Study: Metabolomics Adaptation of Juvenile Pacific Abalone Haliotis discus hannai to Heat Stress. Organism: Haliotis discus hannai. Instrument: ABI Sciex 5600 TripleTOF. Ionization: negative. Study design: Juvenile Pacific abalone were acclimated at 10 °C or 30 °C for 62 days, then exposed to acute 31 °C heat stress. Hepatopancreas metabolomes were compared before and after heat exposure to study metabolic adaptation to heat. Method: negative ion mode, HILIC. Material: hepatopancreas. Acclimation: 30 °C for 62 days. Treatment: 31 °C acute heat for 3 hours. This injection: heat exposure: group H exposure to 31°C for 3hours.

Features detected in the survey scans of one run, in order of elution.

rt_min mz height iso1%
2.33 509.313 1.1e5 30
2.33 622.296 3.7e4 29
2.34 967.603 2.8e5 46
2.34 607.287 8.7e4 35
2.34 989.586 3.8e4 40
2.34 583.226 2.0e4 -
2.34 505.278 1.9e4 34
2.34 565.303 1.7e4 31
2.34 481.796 1.6e4 -
2.35 575.341 3.9e4 31
2.35 215.033 2.0e4 6
2.37 351.234 4.6e4 -
2.40 758.538 3.9e4 34
2.47 483.298 1.1e6 21
2.47 343.037 5.9e4 11
2.47 379.015 3.7e4 10
2.47 406.036 3.1e4 12
2.47 467.026 2.4e4 14
2.47 509.313 2.2e4 24
2.48 232.040 1.7e4 16
2.52 309.295 3.2e4 24
2.52 487.331 2.2e4 -
2.53 514.350 4.8e4 23
2.53 134.053 1.9e4 -
2.55 281.262 2.6e4 30
2.55 528.298 1.6e4 -
2.58 243.075 3.5e6 8
2.58 487.156 4.8e5 21
2.58 200.066 1.9e5 11
2.58 111.025 1.4e5 -
2.58 306.073 1.1e5 11
2.58 509.138 4.9e4 16
2.58 367.064 4.3e4 22
2.58 303.099 3.8e4 16
2.58 152.042 3.2e4 -
2.58 110.029 3.1e4 -
2.58 153.037 2.9e4 -
2.58 526.285 2.3e4 -
2.58 325.079 1.7e4 21
2.60 279.052 1.3e6 9
2.60 124.997 2.9e4 -
2.61 255.245 5.1e4 20
2.61 581.269 2.1e4 46
2.64 134.900 2.3e4 -
2.65 487.330 8.9e4 27
2.67 135.037 6.3e5 5
2.67 92.029 4.8e4 3
2.67 277.169 4.4e4 17
2.69 240.055 6.8e4 14
2.69 376.153 1.7e4 -
2.70 302.082 3.0e5 10
2.70 610.396 8.2e4 -
2.70 612.394 2.6e4 28
2.71 321.111 3.0e4 13
2.72 584.379 1.7e5 26
2.72 325.218 3.4e4 18
2.73 582.362 2.9e4 28
2.75 236.104 3.7e4 13
2.76 604.350 1.2e6 27
2.76 580.331 5.7e5 26
2.76 602.376 2.7e5 28
2.76 628.396 1.7e5 31
2.76 528.335 1.4e5 30
2.76 554.354 7.7e4 29
2.76 1148.714 2.7e4 -
2.77 1121.693 3.5e4 56
2.77 590.332 3.4e4 27
2.77 408.181 2.9e4 28
2.77 371.141 2.0e4 20
2.78 405.247 4.8e4 29
2.79 576.316 3.2e6 25
2.79 556.345 7.8e5 25
2.79 600.362 3.8e5 30
2.79 526.320 2.7e5 31
2.79 506.350 8.3e4 27
2.79 1117.662 5.4e4 66
2.79 1098.698 2.2e4 97
2.80 533.371 6.4e4 24
2.81 490.355 1.3e5 28
2.82 555.332 1.1e5 -
2.82 504.334 4.2e4 -
2.82 542.328 2.2e4 27
2.83 530.330 1.1e5 25
2.85 552.312 6.4e5 20
2.85 464.338 2.1e5 21
2.85 584.379 8.4e4 30
2.86 251.091 7.8e5 9
2.86 550.299 4.2e5 25
2.86 526.321 2.1e5 25
2.86 604.350 1.0e5 30
2.86 287.069 6.6e4 12
2.86 574.344 4.2e4 32
2.87 500.303 1.8e6 22
2.87 578.329 1.8e5 33
2.87 450.322 4.7e4 33
2.87 582.361 4.6e4 41
2.87 516.313 3.5e4 27
2.87 1001.613 2.6e4 72
2.87 462.321 2.2e4 26
2.87 158.028 2.2e4 -
2.87 602.378 2.1e4 34
2.87 201.035 2.0e4 -
2.89 498.288 2.2e6 22
2.89 576.317 3.4e5 28
2.89 164.065 1.4e5 5
2.89 243.030 3.7e4 11
2.89 600.363 3.4e4 33
2.89 243.183 3.1e4 15
2.89 263.152 3.0e4 14
2.89 202.118 2.7e4 -
2.89 266.046 1.6e4 -
2.90 556.346 4.9e5 27
2.90 157.044 1.5e5 -
2.90 436.304 7.7e4 27
2.90 506.350 5.0e4 27
2.90 478.318 4.3e4 25
2.90 580.391 4.1e4 43
2.90 114.036 3.6e4 -
2.90 1019.668 2.7e4 55
2.91 502.296 5.3e5 22
2.91 452.300 7.7e4 22
2.91 544.345 3.8e4 23
2.93 530.329 2.1e6 23
2.93 480.332 2.7e5 21
2.93 237.103 8.1e4 -
2.93 1025.688 5.4e4 51
2.93 476.301 4.6e4 25
2.93 261.139 2.3e4 -
2.94 552.312 1.1e5 27
2.94 474.285 5.0e4 26
2.95 550.300 6.7e4 29
2.95 472.268 2.1e4 36
2.97 528.313 8.3e4 25
2.97 162.050 2.3e4 -
2.98 500.305 2.2e5 25
2.98 516.313 1.1e5 -
2.98 518.310 3.6e4 -
2.98 277.133 2.1e4 16
2.98 466.317 1.7e4 28
2.99 181.059 5.3e4 -
3.00 152.010 1.2e6 3
3.00 166.026 5.2e5 4
3.00 502.297 4.3e5 18
3.00 196.039 3.9e5 -
3.00 498.290 2.3e5 22
3.00 178.027 1.5e5 6
3.00 79.961 3.9e4 -
3.00 106.986 3.5e4 -
3.01 526.342 5.5e5 22
3.01 333.129 5.4e4 20
3.01 327.245 1.8e4 23
3.02 478.320 3.2e5 21
3.02 487.330 5.6e4 28
3.02 98.029 1.7e4 5
3.04 139.991 1.6e5 -
3.04 302.972 3.5e4 -
3.06 452.301 3.6e5 18
3.06 474.286 1.7e4 -
3.12 424.270 6.1e4 18
3.12 190.063 3.3e4 8
3.17 217.014 7.5e4 7
3.17 201.035 2.8e4 19
3.33 255.102 4.6e4 13
3.33 375.150 3.2e4 20
3.41 151.033 5.1e4 -
3.41 135.037 4.2e4 9
3.41 330.085 2.6e4 14
3.41 303.065 2.1e4 15
3.42 267.087 2.8e6 9
3.42 535.181 1.8e5 23
3.42 557.164 3.2e4 30
3.44 122.030 9.1e4 -
3.44 78.038 2.8e4 4
3.45 168.041 6.8e4 4
3.53 196.074 1.9e4 7
3.54 254.046 8.5e4 7
3.57 354.169 2.3e4 13
3.57 327.149 2.2e4 -
3.57 570.311 2.0e4 30
3.58 544.296 9.5e4 24
3.58 575.358 5.8e4 29
3.59 371.248 3.6e4 16
3.59 266.102 2.8e4 -
3.60 542.280 7.5e4 24
3.63 89.029 3.3e5 2
3.63 187.051 2.5e5 6
3.63 254.046 6.8e4 8
3.63 186.055 5.4e4 -
3.64 247.026 1.6e4 8
3.67 645.337 2.1e4 31
3.69 619.321 1.4e6 29
3.70 152.046 3.4e5 5
3.70 273.122 3.4e4 10
3.70 79.961 1.6e4 -
3.71 198.042 1.2e5 10
3.71 327.082 2.9e4 9
3.71 604.406 2.1e4 32
3.71 547.246 1.6e4 31
3.72 617.305 4.0e5 25
3.72 231.146 2.3e4 12
3.78 242.091 2.1e4 -
3.79 514.350 3.9e4 -
3.80 619.321 1.6e5 28
3.82 599.349 4.0e4 26
3.83 189.049 1.1e5 6
3.83 617.305 5.0e4 28
3.84 597.335 3.9e4 26
3.95 182.058 5.7e4 5
3.97 164.080 2.2e5 8
3.97 147.053 3.1e4 10
3.97 457.191 2.3e4 17
3.99 203.093 5.2e4 12
4.08 130.093 4.9e5 6
4.08 256.072 1.5e5 8
4.08 220.093 7.2e4 -
4.08 61.991 5.1e4 -
4.08 119.040 2.1e4 4
4.08 351.195 1.9e4 19
4.10 283.094 7.5e4 10
4.11 282.098 2.7e5 -
4.19 138.030 4.4e5 3
4.19 359.130 5.7e4 -
4.19 590.390 4.6e4 28
4.20 217.130 2.9e4 16
4.20 79.960 2.8e4 -
4.21 89.028 1.9e4 -
4.22 176.101 1.1e5 7
4.22 164.080 4.6e4 9
4.22 878.613 2.7e4 41
4.22 761.526 1.9e4 38
4.22 527.357 1.7e4 -
4.27 130.093 8.4e5 5
4.27 356.271 1.9e4 22
4.28 351.194 7.7e4 16
4.28 220.093 4.0e4 11
4.31 218.115 2.4e5 9
4.35 153.003 1.9e4 -
4.36 217.014 5.7e4 -
4.37 201.035 2.7e4 18
4.38 195.055 9.6e4 5
4.40 369.152 2.9e4 15
4.42 283.093 7.3e4 8
4.42 256.073 7.2e4 8
4.42 61.991 4.3e4 -
4.43 214.039 2.0e4 9
4.47 187.118 3.7e4 10
4.47 408.218 1.8e4 20
4.53 182.041 5.6e4 5
4.53 139.033 2.7e4 -
4.54 248.985 6.2e4 2
4.54 514.350 4.7e4 22
4.60 576.373 1.7e4 28
4.60 345.115 1.7e4 12
4.65 81.956 2.5e4 -
4.66 1186.702 2.3e4 -
4.66 106.985 2.1e4 5
4.66 123.636 1.7e4 -
4.67 124.014 6.3e6 2
4.67 249.034 1.0e6 6
4.67 499.076 6.7e5 12
4.67 79.961 5.6e5 -
4.67 749.121 2.9e5 19
4.67 874.141 2.8e5 35
4.67 374.054 2.4e5 11
4.67 624.098 2.2e5 19
4.67 111.952 1.6e5 -
4.67 999.162 1.6e5 40
4.67 1124.186 1.1e5 71
4.67 936.651 5.3e4 79
4.67 1061.675 4.2e4 76
4.67 1186.690 3.6e4 83
4.67 1187.689 3.1e4 73
4.67 999.663 2.8e4 79
4.67 874.648 2.8e4 70
4.67 877.142 2.7e4 73
4.67 1124.687 2.5e4 101
4.67 938.150 2.4e4 119
4.67 811.630 2.1e4 62
4.71 116.076 7.3e4 5
4.71 119.981 4.3e4 -
4.71 180.074 2.9e4 -
4.72 128.041 7.1e4 4
4.72 308.114 2.1e4 -
4.73 608.363 1.8e4 34
4.73 483.342 1.7e4 22
4.74 643.257 1.9e4 24
4.74 217.013 1.7e4 -
4.76 449.166 1.6e4 23
4.78 576.372 1.7e4 29
4.80 271.017 2.2e4 -
4.83 261.041 3.4e4 7
4.84 233.126 1.9e4 -
4.85 257.163 4.3e4 16
4.85 243.147 3.7e4 -
4.86 367.124 4.6e5 10
4.86 179.065 2.3e5 7
4.86 366.127 7.8e4 -
4.86 61.991 3.8e4 -
4.86 89.028 1.7e4 3
4.86 119.040 1.7e4 -
4.86 161.053 1.6e4 7
4.86 547.198 1.6e4 23
4.87 114.061 1.3e5 6
4.88 337.061 1.6e5 9
4.88 360.089 4.2e4 12
4.89 514.350 2.6e4 26
5.00 229.094 5.2e4 -
5.00 324.146 1.8e4 11
5.00 481.191 1.6e4 21
5.02 156.999 4.6e5 3
5.02 294.918 7.4e4 5
5.02 392.899 6.9e4 8
5.02 408.931 6.0e4 7
5.02 310.949 4.8e4 7
5.02 588.864 4.6e4 11
5.02 490.880 4.1e4 10
5.02 506.913 3.8e4 9
5.02 686.845 2.8e4 17
5.02 254.980 2.7e4 -
5.02 352.962 2.2e4 12
5.02 448.868 1.9e4 9
5.03 114.986 3.5e4 -
5.03 252.905 3.5e4 4
5.03 158.977 3.1e4 6
5.03 350.885 2.6e4 7
5.04 334.854 2.3e4 -
5.04 160.957 1.6e4 5
5.05 236.873 6.8e4 3
5.08 159.085 2.7e4 -
5.16 152.045 2.2e4 5
5.22 481.192 1.3e5 17
5.22 179.064 2.6e4 9
5.23 236.089 3.3e4 9
5.27 141.074 1.6e4 6
5.36 207.061 3.3e4 9
5.40 181.057 3.6e4 -
5.40 138.049 2.1e4 -
5.41 305.151 6.1e4 12
5.43 377.175 4.2e4 14
5.43 333.147 2.0e4 15
5.44 251.089 1.4e5 7
5.44 88.044 8.5e4 3
5.44 257.163 4.3e4 13
5.44 514.350 4.1e4 25
5.44 61.991 2.3e4 -
5.44 261.121 2.0e4 -
5.44 319.113 1.7e4 -
5.46 429.147 3.4e4 17
5.50 245.054 5.9e4 7
5.51 246.993 1.6e5 6
5.51 387.046 1.5e5 14
5.51 451.002 4.8e4 12
5.51 516.977 3.3e4 13
5.51 170.051 1.8e4 -
5.51 622.948 1.8e4 18
5.53 141.024 1.7e6 3
5.53 305.038 2.5e5 9
5.53 223.031 2.1e5 8
5.53 411.008 1.7e5 12
5.53 345.032 1.5e5 9
5.53 575.022 1.3e5 15
5.53 493.015 1.3e5 12
5.53 329.000 1.2e5 8
5.53 263.025 1.0e5 8
5.53 469.053 1.0e5 16
5.53 657.032 9.0e4 15
5.53 181.018 8.1e4 5
5.53 427.039 8.0e4 10
5.53 551.060 7.7e4 16
5.53 509.047 6.1e4 13
5.53 739.039 5.2e4 21
5.53 533.009 4.6e4 13
5.53 615.018 4.5e4 19
5.53 680.994 4.1e4 21
5.53 598.985 3.7e4 14
5.53 633.067 3.6e4 23
5.53 697.025 3.3e4 17
5.53 763.000 2.7e4 20
5.53 821.045 2.6e4 23
5.53 779.032 2.0e4 18
5.53 845.009 1.9e4 24
5.53 638.977 1.9e4 -
5.53 704.957 1.7e4 -
5.53 591.054 1.7e4 18
5.54 368.995 5.7e4 10
5.54 99.011 5.7e4 3
5.55 286.074 1.1e5 -
5.55 286.988 5.6e4 -
5.55 434.969 3.2e4 10
5.55 118.056 1.9e4 -
5.56 352.962 3.6e4 7
5.56 164.985 2.2e4 -
5.56 392.956 1.7e4 13
5.56 196.037 1.6e4 8
5.57 204.980 5.1e4 -
5.57 270.955 4.0e4 -
5.57 228.942 2.1e4 -
5.57 310.950 1.9e4 -
5.57 294.917 1.6e4 -
5.58 188.948 4.2e4 -
